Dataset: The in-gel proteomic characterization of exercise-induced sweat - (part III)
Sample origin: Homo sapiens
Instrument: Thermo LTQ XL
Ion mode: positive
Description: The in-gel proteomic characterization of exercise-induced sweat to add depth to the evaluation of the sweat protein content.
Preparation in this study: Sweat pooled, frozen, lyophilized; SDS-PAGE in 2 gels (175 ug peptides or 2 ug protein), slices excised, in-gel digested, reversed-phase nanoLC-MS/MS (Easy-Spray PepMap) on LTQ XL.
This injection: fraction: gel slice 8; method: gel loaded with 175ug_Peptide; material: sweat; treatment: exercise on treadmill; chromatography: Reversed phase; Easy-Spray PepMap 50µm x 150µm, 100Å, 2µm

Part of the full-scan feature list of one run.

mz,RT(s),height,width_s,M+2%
1139.595,2928,1.1e4,76,-
1036.561,2928,6.2e3,56,-
1167.112,2928,5.4e3,76,-
1134.339,2928,4.5e3,56,-
1179.367,2956,5.0e3,86,-
1201.121,2984,4.9e3,97,-
1208.381,2984,3.8e3,94,-
1585.308,2984,2.5e3,94,-
377.119,2994,7.3e3,68,-
370.883,2994,2.9e3,111,-
1116.979,3005,6.7e3,39,-
1330.190,3014,3.0e3,77,-
1580.644,3033,2.5e3,59,-
1586.652,3042,2.4e3,53,-
1583.870,3054,3.8e3,40,-
1301.934,3054,2.8e3,32,-
1583.318,3064,2.5e3,19,-
682.880,3067,2.2e3,12,-
1144.247,3069,3.7e3,13,-
1587.314,3073,2.3e3,17,-
420.992,3073,2.2e3,30,-
780.956,3074,2.8e3,18,-
461.251,3077,8.4e3,15,-
419.995,3079,3.2e3,30,-
421.259,3079,3.1e3,15,-
836.994,3079,1.6e3,11,-
1390.727,3080,3.3e3,16,-
1118.782,3080,2.5e3,11,-
385.238,3082,2.7e3,15,-
1427.867,3082,2.4e3,13,-
1113.983,3085,3.0e3,36,-
1112.381,3092,3.6e3,21,-
1200.640,3093,6.4e3,10,-
1587.990,3093,4.0e3,13,-
1116.781,3093,2.8e3,17,-
370.883,3093,1.9e3,25,-
1202.695,3094,3.7e3,56,-
409.220,3094,2.6e3,26,-
429.089,3103,5.5e3,53,-
421.259,3103,2.5e3,13,-
